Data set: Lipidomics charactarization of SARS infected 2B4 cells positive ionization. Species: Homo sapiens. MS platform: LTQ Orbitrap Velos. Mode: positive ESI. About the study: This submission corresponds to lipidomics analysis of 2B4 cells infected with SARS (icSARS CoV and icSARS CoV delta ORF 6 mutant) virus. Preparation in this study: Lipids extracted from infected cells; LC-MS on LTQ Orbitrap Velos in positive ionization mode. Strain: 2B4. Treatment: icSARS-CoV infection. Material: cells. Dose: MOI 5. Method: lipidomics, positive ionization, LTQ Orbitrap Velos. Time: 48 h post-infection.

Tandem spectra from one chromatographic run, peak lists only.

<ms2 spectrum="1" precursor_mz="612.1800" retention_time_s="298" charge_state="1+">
<mz_values>91.057 149.044 151.042 167.055 221.084 222.085 223.080 239.095 241.091 281.051 283.048 285.009 286.010 287.006 299.061 301.059 346.973 355.069 356.070 357.067 402.982 420.992</mz_values>
<intensity_values>285 481 116 196 562 117 184 243 136 163 155 999 348 661 327 310 149 534 295 727 182 160</intensity_values>
</ms2>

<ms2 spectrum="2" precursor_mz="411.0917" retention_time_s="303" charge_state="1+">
<mz_values>235.136 295.183 296.307 297.305 308.256 317.282 321.386 337.325 355.367 365.212 367.267 368.221 369.120 375.161 376.361 381.229 383.116 392.310 393.180 394.143 402.335 403.143</mz_values>
<intensity_values>43 68 63 102 48 49 46 68 50 164 90 77 359 44 64 64 110 121 999 441 55 54</intensity_values>
</ms2>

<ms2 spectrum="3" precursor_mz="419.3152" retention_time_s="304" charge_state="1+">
<mz_values>127.168 149.141 251.141 265.270 275.061 293.213 304.994 329.249 337.194 359.169 363.153 373.346 377.043 383.209 384.148 389.138 389.913 401.156 402.189 403.016 410.289 411.376</mz_values>
<intensity_values>182 64 48 96 530 183 39 36 37 105 263 59 42 118 49 428 41 999 529 202 85 46</intensity_values>
</ms2>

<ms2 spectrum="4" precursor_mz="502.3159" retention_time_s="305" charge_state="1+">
<mz_values>102.128 103.131 133.086 169.872 187.883 189.881 210.899 212.897 365.748 367.746 377.741 438.668 456.678 466.674</mz_values>
<intensity_values>54 30 85 64 88 61 51 35 77 214 38 38 999 132</intensity_values>
</ms2>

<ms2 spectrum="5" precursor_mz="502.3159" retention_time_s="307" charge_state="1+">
<mz_values>281.098 353.354 361.268 387.940 389.075 397.328 415.177 441.284 458.391 460.883 461.830 466.215 467.420 472.137 474.406 479.889 484.214 485.329 489.995 493.237 494.220 496.597</mz_values>
<intensity_values>59 55 411 610 132 163 149 59 66 126 170 72 115 84 111 107 571 999 56 161 55 63</intensity_values>
</ms2>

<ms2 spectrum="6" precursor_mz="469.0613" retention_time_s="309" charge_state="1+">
<mz_values>91.964 134.959 142.964 164.002 172.974 190.985 205.957 209.011 220.996 234.973 239.006 257.988 263.021 275.999 294.040 298.892 299.876 317.887 328.959 334.988 351.975 393.862</mz_values>
<intensity_values>61 40 48 146 190 90 48 118 120 46 156 999 43 209 44 179 162 50 77 100 115 182</intensity_values>
</ms2>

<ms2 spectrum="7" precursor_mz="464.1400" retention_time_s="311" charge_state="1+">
<mz_values>233.940 234.899 250.950 251.951 252.909 270.920 276.879 293.934 294.889 311.945 327.928 344.937 345.938 346.895 364.906 370.866 382.917 387.922 388.876 404.941 446.003 458.893</mz_values>
<intensity_values>143 193 93 186 388 354 109 917 167 298 95 125 357 283 999 95 225 238 388 569 220 99</intensity_values>
</ms2>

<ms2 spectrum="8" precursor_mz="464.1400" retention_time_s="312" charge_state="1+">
<mz_values>349.986 369.881 370.971 387.806 402.916 403.884 421.899 422.859 423.891 429.086 440.866 445.958 446.937 447.850 454.994</mz_values>
<intensity_values>104 897 67 253 44 241 99 999 34 43 258 506 722 37 37</intensity_values>
</ms2>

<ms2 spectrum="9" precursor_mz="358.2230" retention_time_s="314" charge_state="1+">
<mz_values>103.075 133.086 185.883 186.045 186.885 205.889 206.890 244.086 262.096 263.860 264.855 265.857 280.871 282.865 283.868 287.006 288.006 298.881 299.875 300.876 317.886 318.885</mz_values>
<intensity_values>77 125 73 102 132 207 67 324 240 59 129 111 195 166 89 71 142 388 423 999 113 130</intensity_values>
</ms2>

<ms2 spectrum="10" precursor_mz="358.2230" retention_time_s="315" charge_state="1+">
<mz_values>238.078 244.076 264.000 265.045 299.191 316.946 323.145 340.101 341.162 341.991 349.152</mz_values>
<intensity_values>54 50 87 39 48 105 60 251 999 54 90</intensity_values>
</ms2>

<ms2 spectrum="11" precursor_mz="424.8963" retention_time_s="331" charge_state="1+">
<mz_values>158.896 310.225 311.024 330.960 364.871 383.115 383.966 388.072 389.178 406.045 407.086 408.074</mz_values>
<intensity_values>999 43 70 97 32 48 119 35 30 230 321 68</intensity_values>
</ms2>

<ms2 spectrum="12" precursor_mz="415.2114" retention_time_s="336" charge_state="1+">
<mz_values>91.076 119.028 126.967 133.005 247.142 277.128 279.132 295.105 300.928 373.882 397.182 398.087 406.065 406.697</mz_values>
<intensity_values>36 999 75 70 36 78 35 283 45 49 207 109 51 45</intensity_values>
</ms2>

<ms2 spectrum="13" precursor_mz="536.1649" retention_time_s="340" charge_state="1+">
<mz_values>114.962 149.045 167.055 221.084 223.063 226.960 231.952 239.095 281.051 299.062 301.871 324.887 341.017 344.976 359.028 376.886 377.846 395.858 413.868 415.036 418.874 489.844</mz_values>
<intensity_values>83 430 149 99 90 53 34 70 613 999 35 245 75 235 154 71 44 471 53 347 211 141</intensity_values>
</ms2>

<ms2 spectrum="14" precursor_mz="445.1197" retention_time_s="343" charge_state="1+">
<mz_values>91.057 133.065 149.045 158.964 167.056 225.042 232.939 233.940 250.950 251.951 286.858 302.872 304.869 322.879 324.987 325.891 327.885 341.017 359.028 380.845 398.855 401.979</mz_values>
<intensity_values>118 117 408 999 120 160 113 214 121 264 147 130 925 122 146 158 119 278 498 153 824 167</intensity_values>
</ms2>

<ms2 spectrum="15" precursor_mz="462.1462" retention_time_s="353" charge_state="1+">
<mz_values>348.068 367.886 368.964 386.021 402.092 420.835 427.166 428.956 432.244 438.866 440.351 444.042 445.052 451.086 453.073</mz_values>
<intensity_values>67 349 47 128 60 214 96 30 39 38 32 357 999 43 38</intensity_values>
</ms2>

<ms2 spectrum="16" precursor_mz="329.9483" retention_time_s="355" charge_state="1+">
<mz_values>225.009 226.241 251.044 252.000 253.004 253.988 255.204 270.188 283.183 284.139 288.857 295.248 299.156 311.296 312.090 312.962 320.221 321.246</mz_values>
<intensity_values>68 46 35 52 82 73 36 36 33 41 500 36 64 392 999 341 39 82</intensity_values>
</ms2>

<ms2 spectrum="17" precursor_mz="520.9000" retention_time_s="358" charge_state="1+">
<mz_values>407.098 460.933 478.927 479.841 497.813 502.207 503.270 504.119</mz_values>
<intensity_values>38 58 61 999 228 67 298 177</intensity_values>
</ms2>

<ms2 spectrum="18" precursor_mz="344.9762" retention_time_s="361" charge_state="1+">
<mz_values>109.101 155.106 156.889 158.964 171.993 174.899 192.909 231.006 248.903 268.885 268.977 269.978 274.126 275.120 285.009 286.009 286.896 304.905 309.064 326.072 327.073 344.976</mz_values>
<intensity_values>197 67 129 86 137 479 84 141 50 434 101 123 74 218 64 90 651 88 98 488 999 137</intensity_values>
</ms2>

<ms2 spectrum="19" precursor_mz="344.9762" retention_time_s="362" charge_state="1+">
<mz_values>231.033 250.819 274.131 285.056 288.314 309.261 315.061 326.102 327.099 328.146 328.969</mz_values>
<intensity_values>40 91 32 56 31 39 46 228 999 233 179</intensity_values>
</ms2>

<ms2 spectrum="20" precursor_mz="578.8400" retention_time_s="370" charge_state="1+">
<mz_values>158.891 442.895 462.388 464.139 465.078 483.309 484.794 517.148 521.242 534.053 535.096 535.756 537.930 543.338 549.226 556.010 560.434 561.396 562.297 563.267 566.843 569.933</mz_values>
<intensity_values>526 65 50 76 121 74 97 92 49 67 109 71 189 76 103 107 383 999 159 69 87 117</intensity_values>
</ms2>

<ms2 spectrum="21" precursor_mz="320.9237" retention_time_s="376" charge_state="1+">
<mz_values>106.110 197.053 209.037 210.958 221.144 227.120 251.087 257.290 261.089 265.071 275.103 277.133 279.194 280.126 283.201 286.028 290.995 292.019 302.182 303.166 304.036 311.992</mz_values>
<intensity_values>90 83 54 100 60 79 161 54 51 107 196 85 51 58 52 82 98 67 370 999 267 84</intensity_values>
</ms2>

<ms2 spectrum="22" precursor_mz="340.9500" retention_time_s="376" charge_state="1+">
<mz_values>91.057 133.086 151.073 151.895 154.122 165.088 166.092 170.902 171.149 195.099 209.114 246.018 246.923 253.177 257.031 264.891 269.171 270.175 271.151 277.176 282.901 324.986</mz_values>
<intensity_values>285 93 167 73 101 764 225 126 122 999 88 157 125 88 130 174 93 243 167 69 196 860</intensity_values>
</ms2>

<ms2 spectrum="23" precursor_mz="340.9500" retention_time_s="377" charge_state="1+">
<mz_values>171.189 195.029 221.110 225.133 247.042 251.239 265.191 269.188 270.128 271.108 277.020 281.053 285.007 294.212 295.115 305.241 313.114 322.190 323.173 323.952 325.020 325.967</mz_values>
<intensity_values>86 166 55 57 77 56 103 134 321 501 55 90 238 67 73 105 63 206 999 422 111 218</intensity_values>
</ms2>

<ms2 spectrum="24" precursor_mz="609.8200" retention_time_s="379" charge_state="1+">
<mz_values>91.057 149.045 167.055 221.084 239.095 281.051 285.009 299.062 344.976 355.070 400.984 415.035 418.995 451.016 469.029</mz_values>
<intensity_values>51 111 38 241 147 137 350 184 63 999 100 74 75 30 71</intensity_values>
</ms2>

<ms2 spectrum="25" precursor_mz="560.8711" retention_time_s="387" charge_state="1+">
<mz_values>158.917 417.028 425.011 447.080 459.208 462.422 467.065 485.195 503.959 515.124 517.384 519.878 525.114 526.321 530.341 531.656 542.271 543.224 544.150 548.537 551.707 552.847</mz_values>
<intensity_values>683 76 199 280 81 128 110 70 70 78 98 201 191 92 116 225 261 999 489 72 176 128</intensity_values>
</ms2>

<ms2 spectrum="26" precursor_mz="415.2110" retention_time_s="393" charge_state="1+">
<mz_values>119.017 126.981 132.995 247.064 277.057 295.045 373.829 397.205 398.048</mz_values>
<intensity_values>999 67 58 32 57 239 32 175 68</intensity_values>
</ms2>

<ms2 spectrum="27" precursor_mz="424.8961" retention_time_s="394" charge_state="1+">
<mz_values>158.926 219.230 269.097 310.945 331.011 350.140 365.005 383.836 388.147 389.144 395.030 401.905 406.162 407.138 408.153 416.401</mz_values>
<intensity_values>999 34 32 95 62 56 73 180 68 46 37 44 539 660 82 31</intensity_values>
</ms2>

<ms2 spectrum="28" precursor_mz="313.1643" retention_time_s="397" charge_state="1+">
<mz_values>195.076 205.083 237.125 239.148 255.098 267.111 271.089 295.053 295.940</mz_values>
<intensity_values>999 40 40 46 178 60 60 444 52</intensity_values>
</ms2>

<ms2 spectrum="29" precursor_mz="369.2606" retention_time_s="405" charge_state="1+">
<mz_values>165.020 195.045 209.034 241.176 247.126 255.132 267.143 275.092 277.173 281.047 299.128 309.183 323.128 327.089 328.003 333.244 337.255 351.175 352.085</mz_values>
<intensity_values>223 197 268 51 58 884 42 49 85 49 999 50 93 120 43 47 33 378 100</intensity_values>
</ms2>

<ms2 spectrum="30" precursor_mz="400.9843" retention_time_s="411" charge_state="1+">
<mz_values>194.961 213.056 281.198 283.327 287.080 299.230 300.145 301.180 311.261 312.368 327.116 331.192 355.247 359.362 360.077 365.239 371.168 382.420 383.213 384.137 385.995 392.748</mz_values>
<intensity_values>56 65 61 174 101 103 105 84 274 70 134 65 82 72 60 82 316 341 999 276 271 76</intensity_values>
</ms2>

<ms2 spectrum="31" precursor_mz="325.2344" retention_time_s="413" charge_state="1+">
<mz_values>165.057 209.064 211.108 233.119 255.120 279.162 290.211 307.137 308.144</mz_values>
<intensity_values>66 82 355 39 999 54 35 105 35</intensity_values>
</ms2>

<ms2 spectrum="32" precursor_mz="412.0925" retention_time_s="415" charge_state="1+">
<mz_values>298.097 313.327 323.265 330.051 337.152 342.387 350.881 352.008 366.283 368.350 370.931 376.283 377.330 380.211 390.762 393.276 394.228 395.138 396.068 402.927 403.723 405.225</mz_values>
<intensity_values>49 48 385 253 80 77 56 88 72 49 120 64 104 49 64 148 799 999 205 73 75 52</intensity_values>
</ms2>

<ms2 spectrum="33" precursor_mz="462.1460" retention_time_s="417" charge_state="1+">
<mz_values>367.904 403.025 420.877 427.166 432.297 439.055 444.149 445.130 453.311</mz_values>
<intensity_values>103 32 97 208 75 30 409 999 42</intensity_values>
</ms2>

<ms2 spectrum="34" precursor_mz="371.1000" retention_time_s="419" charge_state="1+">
<mz_values>91.058 133.086 151.073 163.073 165.088 166.081 166.093 195.099 196.103 209.114 215.175 221.150 231.135 233.151 255.156 256.160 268.262 285.009 301.117 353.173 355.069 371.101</mz_values>
<intensity_values>109 97 134 76 999 103 369 299 157 116 79 126 78 280 179 290 86 924 427 97 379 147</intensity_values>
</ms2>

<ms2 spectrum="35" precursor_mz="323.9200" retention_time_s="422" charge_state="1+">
<mz_values>121.028 151.072 165.088 183.097 220.119 221.151 222.155 235.166 252.165 253.177 254.180 277.140 277.176 278.161 305.026 305.116</mz_values>
<intensity_values>66 71 151 35 183 260 57 147 72 999 86 47 50 45 31 47</intensity_values>
</ms2>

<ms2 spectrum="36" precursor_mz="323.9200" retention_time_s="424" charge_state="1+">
<mz_values>209.119 228.111 249.175 250.201 252.156 253.123 254.072 263.157 264.201 267.064 268.225 277.153 278.150 280.106 281.157 289.019 295.219 296.132 305.166 306.122 307.124 315.210</mz_values>
<intensity_values>56 62 109 88 84 999 170 153 91 79 66 164 114 103 97 89 110 144 671 814 613 65</intensity_values>
</ms2>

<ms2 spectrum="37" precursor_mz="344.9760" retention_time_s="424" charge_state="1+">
<mz_values>99.044 109.101 120.966 155.106 173.081 174.898 233.092 268.885 268.978 269.978 275.118 283.280 285.009 286.009 286.895 288.289 308.059 309.064 326.072 327.073 327.162 344.978</mz_values>
<intensity_values>98 48 43 49 44 103 44 109 164 129 79 49 94 57 158 106 69 94 999 984 53 44</intensity_values>
</ms2>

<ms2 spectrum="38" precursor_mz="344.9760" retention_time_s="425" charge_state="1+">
<mz_values>285.136 299.187 303.303 309.207 314.999 326.115 327.131 328.133 328.951</mz_values>
<intensity_values>32 54 32 51 39 233 999 159 118</intensity_values>
</ms2>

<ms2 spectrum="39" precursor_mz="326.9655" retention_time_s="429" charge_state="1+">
<mz_values>133.122 175.025 177.106 211.073 212.124 233.062 250.979 251.995 253.103 255.124 256.106 257.148 267.226 269.143 271.011 280.222 281.168 291.183 297.087 308.164 309.145 310.253</mz_values>
<intensity_values>68 59 67 112 123 52 999 52 120 236 449 63 74 94 66 60 102 62 67 167 947 86</intensity_values>
</ms2>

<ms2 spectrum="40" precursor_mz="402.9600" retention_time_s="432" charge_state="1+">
<mz_values>265.145 283.219 284.244 289.013 309.013 327.038 333.280 357.169 359.194 362.012 366.449 367.298 371.223 372.189 374.737 384.201 385.147 386.086 387.129 387.930 393.477 394.474</mz_values>
<intensity_values>64 784 194 81 138 90 86 112 90 75 64 102 64 83 74 388 999 251 136 278 65 99</intensity_values>
</ms2>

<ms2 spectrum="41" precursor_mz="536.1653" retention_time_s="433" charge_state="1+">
<mz_values>149.045 167.055 221.084 223.063 239.095 281.051 299.061 324.888 341.017 344.976 359.028 395.857 415.036 418.874 460.952 520.917</mz_values>
<intensity_values>414 145 107 79 62 611 999 53 66 257 147 98 318 42 37 156</intensity_values>
</ms2>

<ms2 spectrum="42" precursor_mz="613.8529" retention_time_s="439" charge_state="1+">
<mz_values>283.147 355.063 356.024 357.032 358.076 359.093 373.110 374.174 499.277 500.177 553.292 572.841 578.289 579.282 583.289 584.214 590.882 595.420 596.154 597.194 601.707 604.587</mz_values>
<intensity_values>39 82 209 316 291 94 31 33 109 104 38 999 52 50 43 36 236 336 715 323 51 37</intensity_values>
</ms2>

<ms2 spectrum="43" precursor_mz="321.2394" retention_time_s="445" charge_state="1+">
<mz_values>221.124 251.114 275.233 291.193 303.135 304.030</mz_values>
<intensity_values>92 999 33 133 230 106</intensity_values>
</ms2>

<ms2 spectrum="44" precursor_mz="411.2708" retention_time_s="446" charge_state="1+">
<mz_values>133.043 185.116 261.183 265.069 267.294 271.198 297.114 307.274 329.083 351.058 365.223 366.317 367.139 369.153 370.058 375.191 381.397 383.231 393.177 394.168 402.118 402.947</mz_values>
<intensity_values>114 180 92 255 66 55 95 63 63 185 494 48 84 190 123 86 54 51 999 346 82 55</intensity_values>
</ms2>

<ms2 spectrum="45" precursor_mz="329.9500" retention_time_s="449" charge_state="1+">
<mz_values>215.084 216.115 229.119 250.946 253.046 254.031 255.166 267.164 270.134 273.075 283.127 284.161 285.938 288.905 293.184 295.109 301.136 302.129 311.184 312.163 313.100 321.077</mz_values>
<intensity_values>55 37 45 41 60 70 61 42 37 40 84 98 42 217 68 92 68 45 894 999 448 59</intensity_values>
</ms2>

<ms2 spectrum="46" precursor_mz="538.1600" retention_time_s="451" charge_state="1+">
<mz_values>149.045 151.041 167.055 281.051 282.052 283.048 299.062 300.062 301.059 344.977 346.974 361.029 378.886 417.034 460.951 461.950 462.929 478.961 480.938 520.022 521.918 522.915</mz_values>
<intensity_values>413 87 152 329 120 432 654 313 640 72 181 92 149 361 999 112 153 320 97 397 655 456</intensity_values>
</ms2>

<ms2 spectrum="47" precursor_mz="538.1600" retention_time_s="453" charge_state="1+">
<mz_values>281.045 282.036 283.104 477.953 495.709 496.824 497.911 505.115 514.843 519.267 520.151 521.146 521.922 523.001 529.465</mz_values>
<intensity_values>75 37 101 86 41 166 44 293 36 63 399 999 49 34 38</intensity_values>
</ms2>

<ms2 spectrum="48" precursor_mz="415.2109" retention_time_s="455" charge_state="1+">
<mz_values>119.043 126.955 132.984 227.062 277.103 279.092 295.084 397.254 398.095</mz_values>
<intensity_values>999 67 52 54 65 40 272 205 54</intensity_values>
</ms2>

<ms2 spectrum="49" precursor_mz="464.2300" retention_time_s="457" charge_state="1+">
<mz_values>96.995 101.004 103.039 103.142 105.115 124.124 133.086 174.155 185.956 189.825 284.873 344.976 386.933 404.940 406.948 429.004 433.520 446.023</mz_values>
<intensity_values>102 86 134 83 75 75 148 78 68 84 73 95 137 999 271 101 100 166</intensity_values>
</ms2>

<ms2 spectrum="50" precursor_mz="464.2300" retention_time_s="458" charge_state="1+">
<mz_values>350.098 369.993 404.126 405.040 408.255 418.066 422.884 429.074 446.136 447.159 455.087 455.734</mz_values>
<intensity_values>46 41 91 35 54 36 64 142 621 999 48 57</intensity_values>
</ms2>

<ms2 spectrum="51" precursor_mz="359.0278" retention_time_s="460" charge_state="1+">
<mz_values>91.052 126.924 199.127 221.129 224.013 233.190 237.994 249.080 251.060 267.084 276.993 299.157 313.251 323.239 327.069 340.267 341.154 342.116 349.872</mz_values>
<intensity_values>37 38 47 99 109 30 180 51 160 79 999 41 91 40 44 85 684 156 47</intensity_values>
</ms2>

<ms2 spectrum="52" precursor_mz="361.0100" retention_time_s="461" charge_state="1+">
<mz_values>239.152 247.084 273.096 279.019 285.070 287.226 299.202 301.182 305.133 315.161 317.144 325.214 326.949 329.108 331.108 333.221 343.131 344.185 345.012 352.065</mz_values>
<intensity_values>38 48 38 157 35 37 34 78 91 129 103 144 543 77 31 59 999 170 97 61</intensity_values>
</ms2>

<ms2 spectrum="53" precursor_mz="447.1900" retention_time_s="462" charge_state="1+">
<mz_values>106.077 119.085 120.089 121.092 133.065 134.068 135.080 149.060 150.063 151.075 158.963 174.938 221.151 233.150 251.162 265.020 329.887 343.015 359.028 361.025 400.855 405.942</mz_values>
<intensity_values>62 999 296 65 463 98 131 407 194 344 162 196 257 182 89 131 74 133 53 167 78 161</intensity_values>
</ms2>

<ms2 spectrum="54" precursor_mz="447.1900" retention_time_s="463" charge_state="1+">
<mz_values>119.012 135.090 141.174 148.942 151.074 174.881 233.164 279.066 289.123 307.180 311.046 313.200 333.059 387.195 401.246 405.999 411.236 417.209 428.216 429.179 430.168 431.072</mz_values>
<intensity_values>157 36 37 40 43 251 39 68 77 42 71 68 59 49 93 62 51 113 43 692 165 999</intensity_values>
</ms2>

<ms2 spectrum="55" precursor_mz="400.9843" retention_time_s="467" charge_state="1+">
<mz_values>195.138 202.121 233.151 240.786 400.985</mz_values>
<intensity_values>102 38 111 29 999</intensity_values>
</ms2>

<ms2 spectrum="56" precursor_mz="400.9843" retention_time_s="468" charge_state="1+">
<mz_values>195.110 233.143 265.058 281.204 282.130 283.205 287.050 299.208 300.151 311.250 327.141 331.204 355.297 357.225 365.154 371.198 373.146 382.352 383.229 384.145 385.988 392.768</mz_values>
<intensity_values>70 72 169 157 63 155 116 66 113 161 81 168 109 63 182 219 60 440 999 155 352 55</intensity_values>
</ms2>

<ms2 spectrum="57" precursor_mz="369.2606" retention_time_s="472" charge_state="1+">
<mz_values>132.998 164.999 195.108 209.023 237.077 241.144 243.164 247.193 255.091 277.102 281.065 293.168 295.180 299.078 308.884 313.152 323.201 325.164 327.156 333.101 351.126 352.108</mz_values>
<intensity_values>206 216 167 195 56 58 54 63 584 81 100 189 55 850 91 127 210 69 196 83 999 144</intensity_values>
</ms2>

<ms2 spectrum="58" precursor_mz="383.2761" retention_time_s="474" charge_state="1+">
<mz_values>165.008 209.010 247.095 269.102 313.105 337.173 365.160</mz_values>
<intensity_values>257 249 114 999 485 54 56</intensity_values>
</ms2>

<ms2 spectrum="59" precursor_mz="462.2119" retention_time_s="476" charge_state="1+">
<mz_values>367.960 379.987 382.057 421.038 425.928 427.060 431.196 444.151 445.116 453.245</mz_values>
<intensity_values>52 79 31 44 30 65 237 286 999 33</intensity_values>
</ms2>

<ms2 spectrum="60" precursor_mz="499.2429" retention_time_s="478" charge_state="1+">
<mz_values>191.113 209.111 291.088 385.193 413.246 431.169 439.108 442.153 443.340 453.298 455.127 457.798 463.168 464.229 469.279 480.208 481.180 482.098 490.220</mz_values>
<intensity_values>76 78 67 65 86 999 55 34 40 39 44 93 78 53 66 39 421 211 40</intensity_values>
</ms2>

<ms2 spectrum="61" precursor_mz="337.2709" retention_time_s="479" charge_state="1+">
<mz_values>221.139 263.170 267.184 277.143 281.199 291.129 293.205 295.163 301.330 309.285 319.162 320.235</mz_values>
<intensity_values>166 36 999 42 40 77 46 65 37 65 510 102</intensity_values>
</ms2>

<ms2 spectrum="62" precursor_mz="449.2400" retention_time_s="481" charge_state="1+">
<mz_values>177.014 313.069 315.057 335.143 389.177 393.065 401.221 403.194 405.104 413.230 414.196 417.321 419.267 430.213 431.221 432.183 433.114 440.358</mz_values>
<intensity_values>34 50 151 41 65 186 42 79 56 69 68 44 95 47 691 999 144 42</intensity_values>
</ms2>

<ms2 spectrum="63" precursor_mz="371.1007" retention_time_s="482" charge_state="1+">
<mz_values>128.980 241.105 259.139 325.128 352.413 353.155 354.087 355.055</mz_values>
<intensity_values>37 51 106 38 30 241 49 999</intensity_values>
</ms2>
